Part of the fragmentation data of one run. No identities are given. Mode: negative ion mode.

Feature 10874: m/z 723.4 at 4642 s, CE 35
392.2 1
397.3 5
415.3 2
662.5 3
663.4 2
677.2 100
687.3 1
705.2 2

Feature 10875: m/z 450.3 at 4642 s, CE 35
153.0 2
196.0 2
214.1 1
253.2 100
414.3 1

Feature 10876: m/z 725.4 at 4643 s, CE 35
223.1 10
241.1 28
255.3 42
258.9 2
297.1 9
307.1 7
327.1 2
391.3 44
469.2 12
487.3 3
553.3 100
571.4 24
664.2 2
672.1 3
677.6 6
678.4 45
679.4 16
680.5 2

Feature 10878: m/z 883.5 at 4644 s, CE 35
255.3 6
293.1 2
297.1 3
311.3 2
315.0 1
329.3 100
391.3 10
465.4 37
553.5 18
571.4 13
627.3 36
645.4 4
721.4 16
725.6 1
783.6 1
822.7 2

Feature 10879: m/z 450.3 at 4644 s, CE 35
153.0 1
196.0 2
214.1 1
253.2 100

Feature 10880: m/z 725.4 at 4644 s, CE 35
223.1 13
241.1 32
255.3 53
259.1 3
297.2 17
307.2 7
391.3 53
397.3 3
409.5 2
469.3 19
553.4 95
563.4 2
571.5 15
580.9 4
584.4 2
678.2 100
679.2 28
707.0 3

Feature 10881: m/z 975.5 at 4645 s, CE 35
275.2 1
293.1 1
329.5 2
634.4 1
661.4 2
732.6 2
798.7 2
820.8 2
822.7 1
895.5 1
909.6 1
939.4 28
940.6 100

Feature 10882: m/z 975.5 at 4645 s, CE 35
449.4 2
598.0 3
616.7 2
681.5 9
789.4 4
794.6 1
825.6 1
831.4 3
897.5 4
905.1 3
909.6 5
923.7 2
933.4 1
939.6 100
940.6 57
941.5 48
942.6 1
959.6 2

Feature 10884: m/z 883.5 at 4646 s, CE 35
255.2 6
258.9 1
293.3 2
311.3 5
315.1 1
329.3 100
391.2 9
465.3 36
481.6 1
553.3 16
571.3 16
627.3 35
645.4 3
721.4 9
778.5 2
822.4 2
865.0 3
868.0 2

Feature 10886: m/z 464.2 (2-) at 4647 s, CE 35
241.1 50
255.3 71
293.3 18
295.2 20
297.2 19
357.3 20
375.3 94
391.3 43
420.2 44
428.2 22
553.3 63
575.3 37
673.3 48
687.5 46
736.3 96
737.4 37
753.4 100
754.4 36

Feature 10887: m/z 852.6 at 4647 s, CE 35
721.6 8
792.5 100
793.7 1
806.2 1
807.1 1
816.5 1

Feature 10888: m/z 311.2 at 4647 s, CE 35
129.1 4
155.1 2
169.2 3
171.1 2
181.1 10
183.2 4
195.2 3
197.2 16
199.2 9
201.0 2
211.1 24
227.1 3
249.2 3
265.2 3
267.1 9
275.2 11
291.3 3
293.2 100

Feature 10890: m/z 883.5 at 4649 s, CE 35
255.3 6
256.3 2
293.2 2
329.3 100
330.3 17
391.2 7
392.5 1
465.4 30
466.4 8
553.4 16
554.5 2
571.4 17
572.3 4
627.4 24
628.4 5
645.3 3
721.5 10
722.5 4

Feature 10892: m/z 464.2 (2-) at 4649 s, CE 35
241.1 46
255.3 72
293.2 16
295.4 20
345.2 25
357.2 16
375.3 84
391.3 30
420.3 49
553.4 47
575.4 35
673.3 31
687.5 26
736.4 68
737.3 24
753.4 100
754.5 30
777.4 22

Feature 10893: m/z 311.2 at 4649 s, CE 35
129.0 4
155.1 2
169.1 3
171.1 2
181.1 8
183.1 5
193.2 2
195.2 2
197.1 19
199.2 8
211.1 31
227.2 3
249.2 4
265.2 4
267.3 6
275.2 9
291.2 2
293.2 100

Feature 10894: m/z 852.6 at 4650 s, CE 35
721.4 12
792.5 100
793.4 3
806.5 4
816.4 1

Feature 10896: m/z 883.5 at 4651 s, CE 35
255.3 7
297.2 2
329.2 100
330.4 20
391.3 5
392.3 2
465.3 35
466.3 7
553.4 13
554.5 3
571.4 15
572.4 2
627.3 35
628.4 10
645.4 3
721.5 13
722.6 4
783.6 2

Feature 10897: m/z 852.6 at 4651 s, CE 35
721.5 6
772.1 1
792.6 100
793.5 2
806.6 4
809.3 1

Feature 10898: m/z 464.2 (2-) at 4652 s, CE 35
241.1 55
255.3 74
295.3 21
297.1 24
357.3 17
375.2 100
391.2 41
392.3 16
420.3 18
553.3 49
554.1 16
575.3 21
673.4 38
687.6 37
736.3 74
737.5 30
753.4 76
754.5 23

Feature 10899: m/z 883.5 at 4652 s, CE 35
255.3 6
256.5 5
329.3 100
330.3 65
331.3 14
391.3 8
465.3 29
466.3 35
497.3 5
553.3 5
554.4 15
571.4 10
572.3 12
627.4 25
628.4 39
629.5 11
647.4 5
722.6 16

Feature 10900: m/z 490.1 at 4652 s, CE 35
443.4 2
444.1 1
452.2 3
454.2 100
455.3 2

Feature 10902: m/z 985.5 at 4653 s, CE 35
401.0 22
451.4 19
555.1 46
620.4 31
673.0 48
679.2 30
722.2 19
724.3 28
763.6 27
803.6 37
878.5 41
887.1 100
898.9 59
905.6 96
941.9 56
946.8 55
949.5 49
955.7 36

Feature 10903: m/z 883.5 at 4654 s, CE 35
255.3 7
293.3 2
311.3 2
329.3 100
330.2 17
391.3 8
409.4 3
465.3 36
466.4 8
553.4 13
554.5 4
571.4 17
572.6 5
627.4 33
628.3 8
645.4 6
721.6 10
722.5 3

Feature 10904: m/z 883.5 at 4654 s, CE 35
255.2 9
256.3 6
329.3 100
330.2 87
331.4 14
391.2 7
465.3 35
466.4 29
553.4 15
554.3 11
571.4 17
572.4 17
627.4 20
628.4 31
629.4 9
722.0 6
722.6 13
723.7 7

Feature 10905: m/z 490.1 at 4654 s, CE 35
443.3 1
452.3 3
454.2 100
455.2 1

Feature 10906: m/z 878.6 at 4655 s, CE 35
747.6 4
818.6 100
819.6 1
855.5 1

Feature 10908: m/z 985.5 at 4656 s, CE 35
524.0 35
587.8 14
654.0 10
705.6 15
713.0 15
721.6 11
817.5 23
849.4 38
856.6 13
905.5 100
911.9 19
926.6 58
939.4 64
940.4 18
941.7 100
951.5 20
966.1 69
967.1 69

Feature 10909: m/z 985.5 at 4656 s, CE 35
468.2 23
591.4 14
707.5 38
721.6 43
794.6 14
813.9 27
858.2 21
889.9 36
906.5 41
918.8 16
927.5 41
942.1 23
942.8 26
950.4 100
956.8 60
964.4 30
968.4 64
969.4 57

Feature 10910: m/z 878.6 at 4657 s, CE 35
747.5 9
818.5 100
819.4 3
832.0 2
842.1 1

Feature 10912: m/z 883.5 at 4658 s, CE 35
255.4 5
329.3 100
330.3 99
331.4 8
391.3 12
465.4 33
466.4 25
467.4 10
553.3 14
554.6 14
571.4 10
572.6 15
627.3 26
628.4 36
629.4 11
646.4 6
722.5 20
723.5 5

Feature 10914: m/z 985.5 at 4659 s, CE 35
391.4 48
623.7 23
646.5 31
702.9 48
705.7 52
720.3 53
721.3 20
721.9 43
723.4 20
724.2 24
839.3 29
857.1 29
865.6 40
884.4 30
907.4 91
909.3 100
925.2 18
940.9 61

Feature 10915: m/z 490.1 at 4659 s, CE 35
443.4 1
452.1 1
454.2 100
455.3 1
471.5 1

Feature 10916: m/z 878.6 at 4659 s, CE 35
747.4 6
818.6 100
819.7 1
832.7 2
861.7 2

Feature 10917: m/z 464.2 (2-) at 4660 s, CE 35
241.1 62
255.3 59
336.5 17
357.1 15
375.3 89
376.3 22
391.3 66
407.4 16
553.3 39
575.4 33
673.3 56
687.5 19
736.4 66
737.4 33
753.5 100
754.5 25
755.4 17
777.5 16

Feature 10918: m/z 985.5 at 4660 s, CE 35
805.7 6
849.7 10
865.6 11
902.1 9
910.6 10
921.3 23
927.6 23
936.9 8
940.2 6
941.8 7
942.6 14
946.1 100
950.5 16
953.2 51
953.8 16
965.4 15
967.0 28
968.7 35

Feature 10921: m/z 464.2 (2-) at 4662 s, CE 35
241.1 63
255.3 63
297.1 19
375.3 100
376.3 25
391.4 47
407.3 22
428.4 22
451.3 20
553.4 38
575.4 20
673.4 44
674.3 19
687.6 46
736.4 86
737.4 39
753.5 79
754.5 26

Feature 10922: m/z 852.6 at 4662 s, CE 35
279.2 1
559.5 1
721.6 7
722.7 6
792.6 82
793.6 100
794.8 2
806.6 7
807.6 4
835.8 2

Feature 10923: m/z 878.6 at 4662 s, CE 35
391.1 1
429.4 2
461.2 1
565.9 2
659.4 1
735.9 2
747.5 3
748.8 3
792.2 1
818.7 42
819.7 100
820.9 3
833.7 3
848.2 2
861.6 4

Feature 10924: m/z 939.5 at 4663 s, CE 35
293.4 9
329.2 11
447.4 6
465.4 24
485.7 15
581.7 6
609.1 8
643.4 100
731.5 8
759.7 7
777.9 10
791.4 6
793.6 10
823.8 6
851.7 6
880.7 6
893.3 18
921.5 34

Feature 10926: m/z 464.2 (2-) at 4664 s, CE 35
241.0 60
255.3 53
295.4 14
336.2 14
345.3 21
375.2 93
391.3 33
428.2 25
481.3 16
553.4 56
575.5 25
673.3 48
687.6 36
688.7 16
736.4 100
737.4 38
753.5 77
754.5 34

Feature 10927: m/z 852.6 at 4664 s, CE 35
721.5 11
722.6 6
731.6 1
737.0 2
755.0 2
766.6 1
781.3 1
791.9 1
792.6 65
793.7 100
794.6 2
806.4 3
807.5 3
817.1 1
830.6 1

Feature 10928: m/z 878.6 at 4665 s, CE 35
325.1 2
361.2 1
576.9 1
729.2 2
747.7 2
748.5 7
818.6 25
819.6 100
832.9 1

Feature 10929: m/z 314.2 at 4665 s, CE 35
129.1 4
183.1 53
184.1 15
195.1 12
196.1 3
201.2 2
213.2 3
214.2 2
277.2 16
278.2 9
293.4 3
295.3 100
296.2 47
297.1 1

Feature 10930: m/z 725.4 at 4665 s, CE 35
223.1 8
241.0 40
255.3 74
256.3 9
259.1 4
297.2 20
298.3 3
307.2 14
315.2 3
391.3 55
392.2 7
469.2 23
470.2 5
487.3 5
553.4 100
554.4 23
571.5 18
688.3 3

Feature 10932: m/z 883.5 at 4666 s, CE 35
255.3 7
293.4 2
297.1 3
311.4 1
315.2 3
329.4 100
391.3 6
465.3 30
553.4 10
571.4 12
627.5 33
645.4 4
721.5 10
783.7 1
832.5 1

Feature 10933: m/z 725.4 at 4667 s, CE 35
223.0 23
241.1 26
255.3 58
297.0 16
315.0 5
391.2 69
399.4 3
449.5 4
469.3 25
553.4 100
563.5 3
571.5 39
573.7 4
635.6 3
663.5 3
678.3 5
680.9 3
707.3 4

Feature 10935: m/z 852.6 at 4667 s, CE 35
527.3 2
605.9 2
721.5 16
722.6 8
773.3 2
792.6 100
793.6 84
795.6 3
806.4 3
807.5 3
809.3 1

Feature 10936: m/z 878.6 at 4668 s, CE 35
409.3 2
461.5 1
523.3 1
553.1 2
571.5 3
679.6 3
717.4 2
747.5 3
748.5 10
818.7 48
819.7 100
820.8 2
833.2 4
862.5 1

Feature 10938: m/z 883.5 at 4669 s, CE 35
255.2 8
259.1 2
297.1 2
311.4 3
329.3 100
391.3 7
409.2 1
465.3 33
553.4 10
571.5 15
585.0 1
627.3 29
645.2 2
721.5 10
725.6 1

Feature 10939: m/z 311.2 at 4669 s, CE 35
129.0 3
169.2 4
171.1 4
181.1 8
183.1 5
193.1 2
195.1 3
197.2 21
199.1 10
201.2 2
211.1 29
227.2 4
249.3 4
265.3 4
267.1 3
275.3 14
291.3 2
293.3 100

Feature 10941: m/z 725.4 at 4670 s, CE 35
223.1 17
241.0 31
255.3 50
297.1 16
307.2 7
391.3 30
409.2 4
412.3 3
469.2 16
553.4 100
571.5 28
609.5 3
625.6 2
663.1 3
664.3 6
679.4 3
689.3 4
707.3 5

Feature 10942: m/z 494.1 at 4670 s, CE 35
256.4 1
272.2 1
311.2 2
362.2 2
399.4 1
409.4 1
411.5 1
422.4 1
447.3 2
448.5 1
449.6 2
455.2 22
456.2 100
457.3 44
458.3 73
459.2 2
464.4 4
475.5 2

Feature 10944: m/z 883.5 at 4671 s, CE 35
255.3 7
311.4 2
329.3 100
330.2 2
391.2 10
409.2 1
465.3 38
553.3 23
571.4 20
627.4 44
645.4 3
721.4 18
837.4 1

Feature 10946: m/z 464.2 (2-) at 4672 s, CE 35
241.1 61
255.4 69
297.2 17
357.2 16
375.2 100
376.3 19
391.3 45
428.1 18
553.3 65
554.5 11
575.4 31
673.4 33
687.6 35
688.5 11
736.4 86
737.5 40
753.5 92
754.6 24

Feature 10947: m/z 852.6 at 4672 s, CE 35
526.4 1
721.5 7
730.0 1
792.6 100
793.2 4
806.4 3
814.3 1
816.3 1

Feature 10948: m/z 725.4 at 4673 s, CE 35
223.0 20
241.0 26
255.2 56
297.2 21
307.0 9
315.2 3
367.1 3
389.2 5
391.2 69
410.8 4
469.2 11
542.1 4
553.3 100
571.4 49
623.1 4
674.6 4
679.5 5
681.7 5

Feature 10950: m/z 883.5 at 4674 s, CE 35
255.3 6
293.4 2
297.1 2
329.3 100
330.4 16
391.4 8
392.5 1
465.4 32
466.4 6
553.3 12
554.4 3
571.4 12
572.3 3
627.3 32
628.4 6
645.5 3
721.5 11
722.6 3

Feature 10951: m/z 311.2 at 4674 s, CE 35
129.1 3
155.2 3
169.1 3
171.1 16
181.1 7
183.1 5
195.2 4
197.2 17
199.1 9
201.2 8
211.1 23
227.2 3
249.2 3
265.3 3
267.3 3
275.3 15
291.3 2
293.3 100

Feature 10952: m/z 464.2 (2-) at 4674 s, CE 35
223.0 15
241.1 57
255.2 68
293.3 13
297.2 13
357.2 14
375.3 97
391.4 49
428.2 18
553.3 65
554.4 18
575.4 21
673.3 42
687.5 37
736.4 100
737.5 25
753.5 81
754.5 22

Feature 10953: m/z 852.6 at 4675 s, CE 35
721.5 8
792.6 100
793.5 1
806.5 3
809.5 1

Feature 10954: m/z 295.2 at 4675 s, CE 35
113.0 5
171.1 1
179.2 25
181.1 4
195.2 44
197.2 1
211.0 2
233.1 2
249.4 1
251.3 12
253.3 1
259.3 1
267.3 3
277.2 100

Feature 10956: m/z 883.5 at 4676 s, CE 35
255.3 6
256.2 2
293.2 2
329.3 100
330.3 15
391.3 7
465.3 40
466.3 7
553.4 16
554.4 3
571.3 15
572.5 4
627.3 33
628.5 7
645.2 3
721.4 11
722.6 6
825.7 2

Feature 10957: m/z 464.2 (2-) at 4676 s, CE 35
241.1 44
255.3 63
297.1 23
336.4 25
345.3 15
375.3 100
391.4 63
446.1 16
553.4 50
575.5 27
673.4 35
674.4 12
687.5 47
736.4 91
737.5 20
753.5 94
754.5 29
777.7 23

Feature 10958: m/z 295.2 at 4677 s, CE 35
113.1 4
169.2 2
179.2 26
181.2 8
183.1 1
195.2 52
197.2 1
233.2 2
251.3 12
260.2 1
267.3 2
277.4 100
279.4 1

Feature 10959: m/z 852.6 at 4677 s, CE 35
672.5 2
719.7 1
721.5 6
791.9 6
792.6 100
793.7 3
800.8 1
806.5 1
835.0 1

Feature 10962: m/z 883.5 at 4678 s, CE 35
255.4 4
297.1 3
329.3 100
330.3 20
391.3 6
409.5 2
465.3 35
466.4 9
553.4 13
554.4 3
571.4 14
627.3 31
628.4 7
645.5 2
646.4 2
721.6 10
722.6 3
783.5 2

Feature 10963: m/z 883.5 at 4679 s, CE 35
255.3 9
329.3 100
330.3 91
331.4 13
391.4 8
392.3 8
465.3 35
466.4 36
467.5 9
553.6 14
554.5 20
571.4 9
572.4 16
627.4 19
628.5 50
629.4 14
721.7 8
722.5 17

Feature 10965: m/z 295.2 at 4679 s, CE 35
113.1 4
169.1 3
179.2 32
181.2 8
183.1 2
195.1 53
197.1 1
233.2 2
237.3 1
249.2 2
250.7 1
251.3 16
253.3 2
259.1 3
267.2 3
277.2 100

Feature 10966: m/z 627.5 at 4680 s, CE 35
227.0 33
297.1 45
313.4 57
329.3 29
472.4 33
490.1 26
497.2 41
528.4 29
540.8 51
542.9 28
551.8 44
555.2 43
566.2 26
569.5 48
590.7 62
591.4 89
609.2 100
611.2 59

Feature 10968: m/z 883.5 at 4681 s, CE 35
255.4 6
256.3 5
329.3 100
330.4 71
331.4 8
391.4 10
392.3 7
465.3 29
466.4 33
553.4 7
554.5 11
571.3 6
572.4 9
573.5 5
627.3 21
628.4 34
629.4 6
722.6 14

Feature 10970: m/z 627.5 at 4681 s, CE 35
311.3 19
313.4 65
329.2 22
481.1 20
482.5 30
508.4 33
521.1 26
534.4 55
565.3 30
574.2 36
580.1 28
581.1 47
583.6 25
584.4 30
589.2 83
604.2 26
609.1 100
611.0 58

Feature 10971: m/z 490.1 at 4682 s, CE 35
452.3 3
454.2 100
455.2 2

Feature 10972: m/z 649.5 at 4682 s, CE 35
195.5 1
277.4 2
295.3 7
299.3 4
313.3 100
317.2 8
335.3 37
425.4 1
613.2 1
631.4 1

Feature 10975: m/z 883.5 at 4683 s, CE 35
255.3 5
329.3 100
330.3 78
331.4 7
391.2 12
465.2 32
466.3 32
467.3 10
554.4 13
571.4 15
572.5 16
573.4 7
627.4 26
628.4 29
629.5 10
722.5 14
723.6 7
825.4 8

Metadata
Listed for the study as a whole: food metagenome, blank sample
Mass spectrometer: LTQ-FT (Thermo Fisher Scientific)
Sample: food: Pork hum; organism: food metagenome
Project: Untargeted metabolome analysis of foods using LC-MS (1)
